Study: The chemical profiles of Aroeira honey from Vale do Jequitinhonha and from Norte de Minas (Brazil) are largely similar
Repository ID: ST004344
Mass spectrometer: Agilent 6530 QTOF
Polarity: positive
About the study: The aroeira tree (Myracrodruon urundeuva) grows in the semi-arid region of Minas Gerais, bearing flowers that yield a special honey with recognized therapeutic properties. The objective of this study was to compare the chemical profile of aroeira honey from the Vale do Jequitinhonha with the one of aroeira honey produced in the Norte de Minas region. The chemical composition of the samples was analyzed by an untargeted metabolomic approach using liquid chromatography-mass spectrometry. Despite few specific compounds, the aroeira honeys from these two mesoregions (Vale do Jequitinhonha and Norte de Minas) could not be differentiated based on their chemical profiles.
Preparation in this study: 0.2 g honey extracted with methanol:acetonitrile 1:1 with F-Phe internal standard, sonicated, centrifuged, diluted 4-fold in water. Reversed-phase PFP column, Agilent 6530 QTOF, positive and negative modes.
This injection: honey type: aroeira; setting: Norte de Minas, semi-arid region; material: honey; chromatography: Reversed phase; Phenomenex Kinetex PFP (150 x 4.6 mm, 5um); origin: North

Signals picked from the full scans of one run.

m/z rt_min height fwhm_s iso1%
231.019 2.83 1.2e3 5 -
128.958 2.83 1.0e3 8 -
110.048 2.84 3.2e3 8 -
125.022 2.84 3.0e3 4 -
173.029 2.84 2.9e3 13 -
249.029 2.84 2.5e3 3 -
175.020 2.84 1.7e3 11 -
133.050 2.84 1.3e3 12 -
129.054 2.84 1.2e3 7 -
368.117 2.84 1.2e3 13 -
319.061 2.84 1.0e3 13 -
292.139 2.84 3.5e3 8 -
112.077 2.84 2.4e3 27 -
124.039 2.84 2.2e3 8 -
121.030 2.84 1.6e3 11 -
319.150 2.84 1.4e3 9 -
290.096 2.84 1.3e3 5 -
445.087 2.84 1.1e3 13 -
369.030 2.84 1.1e3 18 -
233.122 2.85 2.1e3 11 -
390.138 2.85 2.0e3 7 -
156.958 2.85 1.7e3 26 -
342.141 2.85 1.7e3 6 -
301.017 2.85 1.6e3 5 -
235.066 2.85 1.6e3 8 -
211.019 2.85 1.3e3 19 -
131.015 2.85 1.1e3 8 -
126.970 2.86 2.0e3 14 -
272.570 2.86 1.9e3 3 -
271.080 2.86 1.7e3 5 -
122.014 2.86 1.4e3 11 -
198.047 2.86 1.4e3 4 -
234.145 2.86 1.3e3 3 -
254.998 2.86 1.2e3 5 -
337.159 2.86 1.0e3 9 -
279.040 2.87 2.9e3 25 -
110.070 2.87 2.0e3 12 -
361.082 2.87 1.4e3 5 -
301.052 2.87 1.3e3 4 -
276.146 2.87 1.3e3 13 -
